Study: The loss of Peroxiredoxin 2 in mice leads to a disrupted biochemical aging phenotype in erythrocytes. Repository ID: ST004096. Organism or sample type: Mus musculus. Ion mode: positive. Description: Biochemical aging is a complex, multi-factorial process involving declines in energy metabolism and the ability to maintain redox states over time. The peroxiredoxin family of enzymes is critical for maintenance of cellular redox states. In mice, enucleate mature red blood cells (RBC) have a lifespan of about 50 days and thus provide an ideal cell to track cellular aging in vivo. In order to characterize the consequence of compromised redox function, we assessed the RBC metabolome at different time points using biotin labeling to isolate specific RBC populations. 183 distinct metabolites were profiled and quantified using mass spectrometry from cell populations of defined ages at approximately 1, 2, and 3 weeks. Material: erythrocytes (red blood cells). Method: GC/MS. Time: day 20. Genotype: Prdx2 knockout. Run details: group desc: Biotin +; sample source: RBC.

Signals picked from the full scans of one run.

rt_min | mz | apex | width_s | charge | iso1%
4.07 | 263.2 | 7.0e5 | 1 | - | -
4.07 | 158.1 | 4.4e5 | 1 | - | -
4.07 | 145.1 | 4.3e5 | 1 | - | -
4.07 | 133.1 | 4.2e5 | 1 | - | -
4.07 | 264.2 | 3.4e5 | 1 | - | -
4.07 | 135.0 | 2.7e5 | 1 | - | -
4.08 | 71.9 | 7.9e5 | 2 | - | -
4.08 | 146.1 | 7.8e5 | 1 | - | -
4.08 | 145.5 | 5.8e5 | 2 | - | -
4.08 | 59.1 | 4.8e5 | 1 | 1 | 8
4.08 | 168.1 | 4.3e5 | 1 | 1 | 10
4.08 | 117.0 | 2.9e5 | 2 | - | -
4.08 | 76.1 | 2.7e5 | 2 | - | -
4.15 | 207.1 | 1.2e6 | 2 | 1 | 24
4.21 | 86.1 | 9.8e5 | 1 | 1 | 6
4.31 | 207.1 | 1.1e6 | 2 | - | -
4.33 | 174.1 | 2.0e6 | 1 | 1 | 14
4.33 | 100.1 | 4.5e5 | 1 | - | -
4.33 | 130.2 | 1.0e6 | 2 | - | -
4.36 | 73.0 | 3.3e7 | 1 | 1 | 9
4.36 | 147.1 | 2.5e7 | 1 | 1 | 17
4.36 | 117.0 | 2.0e7 | 1 | 1 | 10
4.36 | 191.2 | 4.4e6 | 1 | - | -
4.36 | 190.2 | 3.5e6 | 1 | - | -
4.36 | 66.1 | 3.3e6 | 1 | 1 | 10
4.36 | 72.1 | 1.9e6 | 2 | - | -
4.36 | 133.0 | 1.8e6 | 1 | 1 | 17
4.36 | 145.9 | 1.7e6 | 1 | - | -
4.36 | 219.1 | 1.3e6 | 1 | 1 | 10
4.36 | 59.1 | 1.2e6 | 1 | - | -
4.36 | 192.2 | 1.2e6 | 1 | - | -
4.36 | 131.0 | 1.1e6 | 1 | - | -
4.36 | 88.1 | 9.6e5 | 1 | 1 | 11
4.36 | 145.0 | 8.7e5 | 1 | - | -
4.36 | 58.1 | 8.3e5 | 1 | - | -
4.36 | 55.0 | 6.8e5 | 1 | - | -
4.36 | 115.7 | 6.7e5 | 1 | - | -
4.36 | 71.2 | 5.5e5 | 1 | - | -
4.36 | 101.1 | 5.2e5 | 1 | - | -
4.36 | 132.2 | 5.0e5 | 1 | - | -
4.36 | 87.1 | 4.8e5 | 1 | - | -
4.36 | 52.1 | 4.1e5 | 1 | - | -
4.36 | 61.1 | 3.7e5 | 1 | - | -
4.36 | 193.2 | 3.7e5 | 1 | 1 | 17
4.36 | 57.1 | 3.3e5 | 1 | - | -
4.36 | 129.1 | 3.3e5 | 1 | - | -
4.36 | 102.1 | 2.9e5 | 1 | - | -
4.36 | 65.2 | 2.8e5 | 1 | - | -
4.36 | 115.1 | 6.5e5 | 2 | - | -
4.36 | 189.2 | 4.9e5 | 1 | - | -
4.42 | 221.2 | 7.6e5 | 1 | 1 | 17
4.46 | 73.0 | 5.1e6 | 1 | 1 | 8
4.46 | 77.1 | 6.5e5 | 2 | 1 | 9
4.46 | 192.2 | 6.4e5 | 1 | 1 | 22
4.46 | 103.1 | 6.4e5 | 1 | 1 | 13
4.46 | 72.4 | 5.3e5 | 3 | - | -
4.47 | 225.1 | 2.8e5 | 1 | - | -
4.49 | 75.0 | 6.7e5 | 3 | - | -
4.50 | 160.1 | 2.8e5 | 2 | 1 | 20
4.69 | 143.1 | 2.9e6 | 1 | 1 | 14
4.69 | 188.1 | 6.7e5 | 1 | 1 | 19
4.69 | 72.1 | 4.2e5 | 1 | - | -
4.69 | 75.0 | 1.0e6 | 1 | - | -
4.69 | 70.1 | 5.5e5 | 1 | - | -
4.69 | 59.2 | 3.7e5 | 1 | 1 | 11
4.69 | 142.4 | 2.8e5 | 1 | - | -
4.72 | 84.1 | 9.3e5 | 2 | - | -
4.72 | 197.4 | 8.1e5 | 1 | - | -
4.72 | 86.1 | 5.4e7 | 1 | 1 | 6
4.72 | 73.0 | 2.1e7 | 1 | 1 | 9
4.72 | 85.1 | 6.6e6 | 1 | - | -
4.72 | 77.0 | 6.4e6 | 1 | 1 | 12
4.72 | 198.1 | 6.1e6 | 1 | 1 | 16
4.72 | 58.1 | 4.3e6 | 1 | - | -
4.72 | 56.1 | 3.8e6 | 1 | - | -
4.72 | 72.1 | 3.8e6 | 1 | - | -
4.72 | 57.1 | 2.6e6 | 1 | - | -
4.72 | 70.1 | 2.3e6 | 1 | - | -
4.72 | 120.0 | 1.5e6 | 1 | 1 | 14
4.72 | 127.1 | 1.5e6 | 1 | 1 | 10
4.72 | 130.1 | 1.2e6 | 1 | - | -
4.72 | 71.2 | 9.4e5 | 1 | - | -
4.72 | 69.0 | 9.3e5 | 1 | - | -
4.72 | 170.1 | 9.3e5 | 1 | 1 | 11
4.72 | 76.1 | 9.1e5 | 1 | - | -
4.72 | 255.2 | 6.9e5 | 1 | 1 | 17
4.72 | 59.1 | 6.5e5 | 1 | - | -
4.72 | 55.1 | 4.8e5 | 1 | - | -
4.72 | 113.1 | 4.7e5 | 1 | - | -
4.72 | 196.8 | 3.9e5 | 1 | - | -
4.72 | 83.2 | 3.5e5 | 1 | - | -
4.72 | 54.1 | 3.4e5 | 1 | - | -
4.72 | 63.1 | 3.1e5 | 1 | - | -
4.72 | 99.1 | 2.8e5 | 1 | - | -
4.72 | 119.3 | 2.7e5 | 1 | - | -
4.75 | 116.1 | 5.3e6 | 1 | 1 | 14
4.75 | 147.1 | 1.3e6 | 2 | 1 | 18
4.75 | 115.3 | 6.4e5 | 2 | - | -
4.77 | 170.1 | 5.5e5 | 1 | 1 | 18
4.85 | 75.0 | 1.5e6 | 1 | - | -
